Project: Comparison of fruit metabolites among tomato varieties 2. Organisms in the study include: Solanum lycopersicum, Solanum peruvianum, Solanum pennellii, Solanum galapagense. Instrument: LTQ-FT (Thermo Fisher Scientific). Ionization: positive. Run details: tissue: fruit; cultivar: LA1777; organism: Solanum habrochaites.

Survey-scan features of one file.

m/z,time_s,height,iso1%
812.418,1754,1.2e4,-
1123.639,1756,7.1e3,-
376.049,1756,5.0e3,-
470.357,1758,1.6e4,-
378.038,1762,3.6e4,-
359.748,1762,1.4e4,-
609.310,1764,9.7e3,-
195.088,1764,6.9e3,-
235.182,1766,3.6e4,-
1086.609,1766,1.3e4,-
610.211,1769,1.2e4,-
294.264,1769,8.5e3,-
142.097,1771,6.3e4,-
539.612,1771,1.3e4,-
379.038,1773,8.1e4,-
143.118,1773,1.2e4,-
391.284,1773,6.3e3,-
309.997,1775,1.6e4,-
1086.358,1775,1.2e4,-
394.309,1775,1.1e4,-
811.437,1775,6.6e3,-
235.183,1777,3.5e4,-
198.185,1777,1.5e4,-
379.038,1779,7.7e4,-
610.303,1779,7.2e3,-
546.279,1781,6.8e3,-
376.049,1781,5.9e3,-
818.412,1784,1.8e4,-
1124.644,1784,8.3e3,-
271.188,1784,8.0e3,-
540.621,1784,6.1e3,-
377.043,1786,6.9e4,-
469.348,1786,7.3e3,-
470.357,1788,1.3e4,-
266.233,1790,4.2e4,-
1322.416,1790,1.6e4,-
1025.086,1792,1.6e4,-
207.159,1792,1.3e4,-
1118.687,1792,8.0e3,-
379.043,1792,6.8e3,-
819.413,1792,6.7e3,-
142.098,1794,5.9e4,-
625.254,1794,1.9e4,-
992.065,1794,1.6e4,-
1024.836,1794,1.1e4,161
539.614,1794,1.1e4,-
992.316,1796,1.6e4,-
143.118,1796,1.2e4,-
810.373,1796,1.2e4,-
269.811,1796,1.1e4,-
377.041,1798,7.4e4,-
249.206,1798,3.1e4,-
236.178,1798,5.1e3,-
381.035,1800,2.5e4,-
1322.750,1800,1.1e4,-
377.035,1800,7.9e3,-
236.184,1802,6.6e4,-
309.998,1802,1.9e4,-
308.001,1802,1.7e4,-
541.281,1804,2.5e4,-
195.088,1804,6.8e3,-
198.185,1806,1.5e4,-
810.872,1806,1.2e4,-
269.809,1806,1.1e4,-
324.207,1806,1.0e4,-
380.041,1806,8.8e3,-
540.956,1808,5.6e3,-
239.212,1810,1.7e4,-
269.813,1810,9.7e3,-
249.149,1810,8.9e3,-
224.186,1814,1.7e4,-
198.185,1814,1.4e4,-
609.238,1814,8.1e3,-
266.233,1816,3.1e4,-
1101.662,1816,1.0e4,57
207.159,1818,1.2e4,-
759.572,1818,9.3e3,-
379.038,1820,7.4e4,-
142.097,1820,6.1e4,-
1495.776,1820,1.4e4,-
609.311,1820,8.3e3,-
1125.684,1820,8.2e3,-
236.184,1822,6.5e4,-
235.182,1822,3.8e4,-
316.293,1824,8.0e3,-
758.552,1825,7.8e3,-
377.041,1827,7.8e4,-
249.206,1829,2.9e4,-
469.347,1829,8.6e3,-
641.272,1831,7.2e3,-
810.948,1831,5.6e3,-
142.097,1833,5.6e4,-
610.211,1835,9.2e3,-
611.275,1835,9.0e3,-
379.033,1835,5.5e3,-
266.233,1837,4.0e4,-
811.401,1837,1.7e4,-
539.624,1837,1.3e4,-
198.185,1839,1.4e4,-
236.184,1841,6.7e4,-
